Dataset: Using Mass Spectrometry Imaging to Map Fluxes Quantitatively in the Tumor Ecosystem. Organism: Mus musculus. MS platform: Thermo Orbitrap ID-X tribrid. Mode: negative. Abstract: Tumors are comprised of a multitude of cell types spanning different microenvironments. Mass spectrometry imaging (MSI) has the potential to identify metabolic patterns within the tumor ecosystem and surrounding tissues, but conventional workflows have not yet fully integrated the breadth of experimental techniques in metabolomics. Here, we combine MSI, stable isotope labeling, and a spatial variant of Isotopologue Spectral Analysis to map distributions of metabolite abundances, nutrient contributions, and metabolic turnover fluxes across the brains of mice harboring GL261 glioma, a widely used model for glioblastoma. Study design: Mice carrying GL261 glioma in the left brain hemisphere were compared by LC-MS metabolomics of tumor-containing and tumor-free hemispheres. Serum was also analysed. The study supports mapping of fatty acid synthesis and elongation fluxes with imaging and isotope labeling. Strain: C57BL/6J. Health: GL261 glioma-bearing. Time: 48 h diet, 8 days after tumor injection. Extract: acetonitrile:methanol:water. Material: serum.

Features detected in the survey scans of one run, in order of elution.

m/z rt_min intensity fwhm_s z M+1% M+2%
260.781 3.44 9.9e3 25 3 34 -
115.040 3.44 8.8e3 10 - - -
173.958 3.44 8.2e3 19 - - -
337.899 3.44 7.8e3 38 - - -
310.902 3.44 7.6e3 23 - - -
95.952 3.44 7.0e3 15 - - -
380.047 3.44 6.3e3 15 - - -
220.769 3.44 5.4e3 19 - - -
375.023 3.44 5.3e3 17 - - -
169.098 3.44 5.2e3 153 - - -
228.208 3.44 5.0e3 29 - - -
460.969 3.44 4.6e3 17 - - -
285.135 3.44 3.8e3 77 - - -
416.875 3.44 3.7e3 38 - - -
370.872 3.44 3.7e3 8 - - -
257.242 3.44 3.6e3 34 - - -
219.175 3.44 3.4e3 89 - - -
194.942 3.44 3.2e3 25 - - -
221.863 3.44 3.1e3 27 - - -
93.035 3.44 3.1e3 21 - - -
269.215 3.44 3.0e3 29 - - -
149.061 3.44 3.0e3 81 - - -
198.089 3.47 5.4e4 15 - - -
253.093 3.47 3.4e4 15 1 9 -
381.043 3.47 3.1e4 19 - - -
358.994 3.47 2.2e4 13 - - -
356.996 3.47 2.2e4 17 - - -
272.998 3.47 2.1e4 17 - - -
274.996 3.47 2.0e4 17 - - -
167.066 3.47 1.7e4 17 - - -
258.782 3.47 1.5e4 21 - - -
245.098 3.47 1.5e4 13 - - -
253.884 3.47 1.1e4 34 - - -
200.095 3.47 1.1e4 13 - - -
194.075 3.47 1.1e4 13 - - -
167.067 3.47 9.4e3 13 - - -
313.696 3.47 9.3e3 25 - - -
258.110 3.47 9.2e3 15 - - -
105.038 3.47 8.2e3 15 - - -
75.963 3.47 7.9e3 15 - - -
459.022 3.47 7.8e3 15 - - -
256.879 3.47 7.7e3 46 - - -
260.116 3.47 7.1e3 17 - - -
75.009 3.47 7.0e3 10 - - -
161.046 3.47 6.5e3 15 - - -
393.172 3.47 5.8e3 10 - - -
105.039 3.47 5.7e3 13 - - -
221.076 3.47 5.6e3 10 - - -
155.947 3.47 5.3e3 27 - - -
337.037 3.47 5.0e3 13 - - -
407.178 3.47 4.6e3 15 - - -
116.935 3.47 4.4e3 31 - - -
280.013 3.47 4.4e3 15 - - -
334.856 3.47 4.1e3 46 - - -
189.042 3.47 3.4e3 23 - - -
315.693 3.47 3.4e3 29 - - -
96.985 3.47 3.4e3 86 - - -
223.028 3.47 2.9e3 40 - - -
253.095 3.51 2.3e4 15 1 12 -
171.848 3.51 1.6e4 38 - - -
165.077 3.51 1.2e4 12 - - -
278.964 3.51 8.5e3 48 - - -
118.041 3.51 6.4e3 21 - - -
196.075 3.51 5.7e3 23 - - -
221.074 3.51 5.6e3 19 - - -
278.015 3.51 5.3e3 13 - - -
335.905 3.51 5.0e3 19 - - -
147.946 3.51 4.8e3 21 - - -
352.974 3.51 4.8e3 15 - - -
199.085 3.51 4.4e3 13 - - -
350.976 3.51 4.4e3 13 - - -
253.041 3.51 4.2e3 13 - - -
435.837 3.51 3.7e3 42 - - -
135.968 3.51 3.6e3 19 - - -
292.005 3.51 3.6e3 29 - - -
98.956 3.51 3.0e3 10 - - -
259.107 3.51 2.9e3 12 - - -
169.850 3.54 8.2e4 29 - - -
167.852 3.54 4.2e4 17 - - -
130.931 3.54 3.6e4 31 - - -
364.172 3.54 3.0e4 12 - - -
279.233 3.54 1.0e4 96 - - -
155.003 3.54 8.9e3 80 - - -
358.151 3.54 7.5e3 8 - - -
386.154 3.54 6.6e3 15 - - -
333.859 3.54 6.6e3 36 - - -
252.889 3.54 5.0e3 19 - - -
334.007 3.54 4.8e3 12 - - -
339.038 3.54 4.5e3 12 - - -
334.859 3.54 4.3e3 21 - - -
233.988 3.54 3.8e3 15 - - -
204.064 3.54 3.7e3 15 - - -
370.869 3.54 3.3e3 31 - - -
91.022 3.58 1.4e5 36 - - -
78.921 3.58 1.5e4 27 - - -
77.970 3.58 9.4e3 44 - - -
336.014 3.58 7.3e3 15 - - -
260.783 3.58 7.1e3 17 3 48 -
278.967 3.58 6.5e3 29 - - -
96.961 3.58 6.4e3 12 - - -
235.986 3.58 4.9e3 12 - - -
375.160 3.58 4.3e3 10 - - -
331.000 3.58 4.1e3 36 - - -
424.138 3.58 3.8e3 8 - - -
205.867 3.58 3.7e3 15 - - -
235.911 3.58 3.4e3 19 - - -
290.007 3.58 2.9e3 25 - - -
338.038 3.61 9.3e4 15 1 6 5
164.076 3.61 3.0e4 17 - - -
164.076 3.61 1.9e4 17 - - -
351.133 3.61 1.2e4 10 - - -
235.069 3.61 8.8e3 23 - - -
116.934 3.61 7.9e3 40 - - -
267.748 3.61 7.7e3 12 - - -
331.861 3.61 7.1e3 31 - - -
408.840 3.61 6.6e3 29 - - -
360.019 3.61 6.5e3 15 - - -
416.015 3.61 6.2e3 15 - - -
267.751 3.61 5.1e3 8 - - -
265.750 3.61 4.8e3 10 - - -
163.076 3.61 4.5e3 36 - - -
318.983 3.61 4.0e3 44 - - -
219.864 3.61 3.8e3 40 - - -
265.980 3.61 3.7e3 10 - - -
267.978 3.61 3.0e3 8 - - -
523.962 3.61 3.0e3 8 - - -
147.046 3.64 1.0e5 13 1 4 -
182.989 3.64 1.9e4 116 - - -
114.936 3.64 1.5e4 42 - - -
193.074 3.64 1.5e4 15 - - -
410.837 3.64 8.1e3 31 - - -
214.833 3.64 7.9e3 21 - - -
276.969 3.64 7.9e3 31 - - -
212.837 3.64 7.1e3 15 - - -
255.227 3.64 6.0e3 38 - - -
225.163 3.64 4.9e3 23 - - -
235.071 3.64 4.5e3 25 - - -
269.747 3.64 4.5e3 21 - - -
169.100 3.64 3.3e3 38 - - -
314.850 3.64 3.2e3 48 - - -
272.883 3.64 3.0e3 31 - - -
332.860 3.68 6.1e4 36 1 6 -
330.862 3.68 5.9e4 31 - - -
235.954 3.68 1.2e4 19 - - -
272.946 3.68 1.2e4 53 - - -
212.835 3.68 1.1e4 15 - - -
235.956 3.68 7.5e3 21 - - -
269.251 3.68 6.1e3 56 - - -
214.835 3.68 5.1e3 15 - - -
310.905 3.68 3.7e3 23 - - -
270.949 3.71 9.3e3 34 - - -
223.798 3.71 9.1e3 13 - - -
221.801 3.71 6.1e3 13 - - -
225.796 3.71 5.1e3 13 - - -
248.083 3.71 3.3e3 58 - - -
252.892 3.71 3.0e3 23 - - -
171.139 3.75 2.9e4 65 - - -
241.219 3.75 2.1e4 8 - - -
135.974 3.75 1.2e4 21 - - -
335.902 3.75 9.7e3 38 - - -
226.083 3.75 5.3e3 13 - - -
155.874 3.75 3.7e3 21 - - -
125.900 3.79 8.8e4 44 - - -
95.980 3.79 4.5e4 44 - - -
178.815 3.79 3.0e4 17 - - -
176.817 3.79 1.4e4 21 - - -
180.813 3.79 9.2e3 21 - - -
153.033 3.79 8.2e3 8 - - -
187.099 3.79 4.0e3 78 - - -
198.956 3.79 3.6e3 32 - - -
552.821 3.79 3.5e3 29 - - -
226.086 3.79 3.4e3 11 - - -
221.803 3.79 3.3e3 19 - - -
91.023 3.82 1.3e5 13 - - -
108.021 3.82 6.4e4 11 - - -
230.954 3.82 2.5e4 17 1 11 -
93.002 3.82 2.3e4 38 - - -
140.921 3.82 4.2e3 17 - - -
178.817 3.86 9.4e3 23 - - -
176.819 3.86 8.0e3 21 - - -
173.008 3.86 4.2e3 13 - - -
325.042 3.86 3.3e3 11 - - -
324.991 3.86 3.0e3 15 - - -
232.951 3.89 3.5e4 17 1 8 -
151.023 3.89 1.8e4 11 - - -
136.863 3.93 4.1e4 13 - - -
230.953 3.93 3.1e4 17 1 9 -
303.060 3.93 1.4e4 13 1 20 -
288.005 3.93 6.5e3 17 - - -
87.009 3.93 4.0e3 15 - - -
231.956 3.93 3.7e3 15 - - -
362.115 3.93 3.2e3 11 - - -
196.067 3.93 2.9e3 21 - - -
155.002 3.96 2.4e4 60 - - -
151.032 3.96 1.9e4 17 1 19 12
77.970 3.96 6.5e3 27 - - -
87.046 3.96 3.7e3 21 - - -
154.036 4.00 1.4e4 19 - - -
152.025 4.00 8.9e3 19 - - -
279.236 4.00 5.4e3 90 - - -
235.171 4.00 3.8e3 122 - - -
305.030 4.00 3.3e3 19 - - -
187.004 4.03 9.8e4 15 1 4 17
152.024 4.03 1.8e4 23 1 12 -
214.024 4.03 1.7e4 17 - - -
178.074 4.03 1.3e4 12 - - -
487.307 4.03 7.0e3 39 - - -
152.050 4.03 6.9e3 19 - - -
189.079 4.03 4.0e3 35 - - -
155.040 4.03 3.9e3 13 - - -
79.958 4.03 3.1e3 19 - - -
151.030 4.07 4.2e4 21 - - -
151.031 4.07 3.8e4 15 - - -
152.048 4.07 3.3e4 12 - - -
214.022 4.07 2.8e4 17 - - -
178.072 4.07 2.4e4 15 - - -
116.072 4.07 8.3e3 21 - - -
151.033 4.07 7.0e3 21 - - -
151.034 4.07 5.5e3 13 - - -
93.002 4.07 5.2e3 16 - - -
176.093 4.07 4.1e3 10 - - -
135.031 4.10 4.7e4 6 - - -
127.898 4.10 7.4e3 42 - - -
154.045 4.10 6.2e3 14 - - -
274.062 4.10 3.9e3 10 - - -
221.157 4.10 3.6e3 158 - - -
108.021 4.14 3.6e4 12 - - -
268.071 4.14 2.0e4 16 - - -
241.220 4.14 1.4e4 35 - - -
185.024 4.14 1.1e4 21 - - -
420.130 4.14 1.0e4 10 - - -
187.019 4.14 6.6e3 18 - - -
688.211 4.14 5.7e3 10 - - -
511.184 4.14 5.1e3 12 - - -
257.151 4.14 4.9e3 50 - - -
419.108 4.14 4.7e3 10 - - -
134.074 4.14 4.3e3 12 - - -
130.081 4.14 3.9e3 8 - - -
130.041 4.14 3.7e3 21 - - -
331.000 4.14 3.2e3 14 - - -
130.082 4.14 2.9e3 14 - - -
136.863 4.17 5.6e4 21 - - -
185.022 4.17 2.5e4 14 - - -
237.124 4.17 1.8e4 94 1 13 -
506.167 4.17 1.3e4 14 - - -
508.174 4.17 1.3e4 10 1 42 -
76.971 4.17 1.1e4 10 - - -
281.251 4.17 1.1e4 31 1 27 -
235.953 4.17 1.0e4 18 - - -
507.171 4.17 8.0e3 10 - - -
272.082 4.17 7.2e3 8 - - -
303.062 4.17 5.9e3 21 - - -
539.169 4.17 5.4e3 8 - - -
208.941 4.17 5.1e3 12 - - -
166.064 4.17 5.0e3 25 - - -
159.920 4.17 4.8e3 75 - - -
190.039 4.17 4.6e3 19 - - -
273.087 4.17 4.6e3 14 - - -
205.162 4.17 4.5e3 23 - - -
131.084 4.17 4.3e3 25 - - -
134.047 4.17 4.0e3 23 - - -
187.021 4.17 3.9e3 19 - - -
272.102 4.17 3.9e3 12 - - -
131.990 4.17 3.9e3 14 - - -
261.140 4.17 3.6e3 21 - - -
489.304 4.17 3.6e3 31 - - -
76.972 4.17 3.3e3 31 - - -
308.068 4.20 1.3e5 12 1 4 18
576.149 4.20 5.6e4 12 1 25 29
306.061 4.20 5.5e4 12 1 20 26
94.982 4.20 3.0e4 25 - - -
535.155 4.20 2.7e4 10 1 28 21
307.064 4.20 2.3e4 14 - - -
307.054 4.20 1.3e4 10 - - -
330.069 4.20 1.2e4 12 - - -
540.172 4.20 1.1e4 10 - - -
127.897 4.20 1.1e4 50 - - -
309.070 4.20 1.1e4 12 1 30 45
839.213 4.20 7.6e3 8 - - -
309.061 4.20 7.1e3 14 - - -
173.424 4.20 6.6e3 61 - - -
294.182 4.20 6.2e3 75 - - -
514.139 4.20 5.4e3 14 - - -
579.159 4.20 5.3e3 8 - - -
255.985 4.20 5.3e3 39 - - -
92.026 4.20 5.2e3 14 - - -
538.166 4.20 5.1e3 10 - - -
581.166 4.20 4.6e3 10 - - -
127.949 4.20 4.5e3 16 - - -
185.084 4.20 4.5e3 50 - - -
256.989 4.20 4.5e3 23 - - -
134.036 4.20 4.2e3 27 - - -
102.056 4.20 4.0e3 52 - - -
347.000 4.20 3.9e3 12 - - -
348.998 4.20 3.9e3 10 - - -
184.098 4.20 3.5e3 10 - - -
88.041 4.20 3.3e3 69 - - -
267.066 4.24 4.4e4 14 - - -
574.142 4.24 2.7e4 12 - - -
575.145 4.24 2.0e4 10 - - -
208.986 4.24 1.4e4 39 - - -
325.032 4.24 9.1e3 18 - - -
449.025 4.24 7.2e3 16 - - -
169.835 4.24 6.8e3 27 - - -
255.226 4.24 6.8e3 27 - - -
167.837 4.24 6.2e3 44 - - -
258.995 4.24 4.8e3 29 - - -
593.114 4.24 4.2e3 10 - - -
148.015 4.24 3.9e3 25 - - -
137.892 4.24 3.8e3 16 - - -
233.007 4.24 3.8e3 40 - - -
238.039 4.24 3.7e3 16 - - -
421.077 4.24 3.2e3 10 - - -
171.067 4.24 3.2e3 44 - - -
260.036 4.24 3.1e3 12 - - -
327.030 4.24 3.0e3 14 - - -
297.244 4.24 3.0e3 23 - - -
134.895 4.27 1.2e5 65 - - -
136.892 4.27 2.0e4 52 - - -
397.080 4.27 1.1e4 14 - - -
232.006 4.27 8.9e3 25 - - -
169.834 4.27 8.5e3 25 - - -
129.019 4.27 8.5e3 23 - - -
399.077 4.27 8.1e3 14 - - -
152.031 4.27 7.6e3 12 - - -
194.906 4.27 7.3e3 21 - - -
254.015 4.27 6.4e3 16 - - -
257.992 4.27 6.1e3 35 - - -
135.895 4.27 5.7e3 67 - - -
78.967 4.27 5.5e3 27 - - -
232.032 4.27 5.3e3 18 - - -
215.008 4.27 4.3e3 39 - - -
226.990 4.27 4.3e3 17 - - -
233.009 4.27 4.1e3 17 - - -
110.976 4.27 3.4e3 39 - - -
167.838 4.27 3.4e3 58 - - -
130.095 4.27 3.0e3 19 - - -
235.014 4.31 6.1e4 14 - - -
228.000 4.31 2.9e4 19 - - -
261.002 4.31 2.8e4 31 - - -
232.013 4.31 1.8e4 19 - - -
230.009 4.31 1.8e4 23 - - -
209.936 4.31 1.3e4 25 - - -
231.012 4.31 1.0e4 21 - - -
226.012 4.31 8.0e3 21 - - -
229.997 4.31 7.9e3 21 - - -
294.179 4.31 7.8e3 96 - - -
208.988 4.31 7.0e3 44 - - -
130.958 4.31 6.9e3 16 - - -
142.999 4.31 5.1e3 25 - - -
234.010 4.31 4.7e3 27 - - -
228.009 4.31 4.5e3 25 - - -
111.009 4.31 4.4e3 48 - - -
257.994 4.31 4.3e3 31 - - -
157.006 4.31 4.2e3 52 - - -
361.009 4.31 4.0e3 16 - - -
234.012 4.31 3.4e3 29 - - -
179.023 4.31 3.1e3 21 - - -
254.018 4.31 3.1e3 27 - - -
139.017 4.31 3.0e3 50 - - -
254.982 4.34 5.0e4 29 1 8 5
230.006 4.34 3.3e4 16 - - -
231.010 4.34 1.7e4 19 - - -
232.015 4.34 1.1e4 23 - - -
232.003 4.34 1.0e4 21 - - -
127.948 4.34 7.0e3 52 - - -
231.000 4.34 6.1e3 25 - - -
226.015 4.34 5.8e3 18 - - -
314.908 4.34 5.8e3 21 - - -
129.020 4.34 5.0e3 40 - - -
259.998 4.34 4.4e3 25 - - -
103.022 4.34 4.2e3 12 - - -
232.035 4.34 3.7e3 27 - - -
137.036 4.34 3.2e3 42 - - -
207.077 4.34 3.1e3 8 - - -
414.876 4.37 7.4e3 46 - - -
474.844 4.37 7.3e3 25 1 28 -
99.009 4.37 6.7e3 21 - - -
210.983 4.37 5.7e3 31 - - -
226.057 4.37 5.5e3 15 - - -
227.004 4.37 4.7e3 14 - - -
277.018 4.41 1.4e4 15 - - -
199.032 4.41 1.2e4 10 - - -
136.893 4.41 5.6e3 29 - - -
199.047 4.41 4.2e3 13 - - -
226.059 4.41 3.4e3 17 - - -
136.863 4.44 8.6e4 10 - - -
223.083 4.44 3.6e4 10 1 6 -
277.016 4.44 2.9e4 13 - - -
223.028 4.44 1.7e4 13 - - -
207.057 4.44 1.5e4 15 - - -
152.997 4.44 1.2e4 21 - - -
164.065 4.44 1.1e4 15 - - -
204.055 4.44 1.1e4 13 - - -
223.030 4.44 1.0e4 13 - - -
279.012 4.44 9.3e3 13 - - -
169.081 4.44 8.4e3 13 - - -
203.051 4.44 7.0e3 15 - - -
169.083 4.44 5.7e3 8 - - -
204.045 4.44 5.0e3 13 - - -
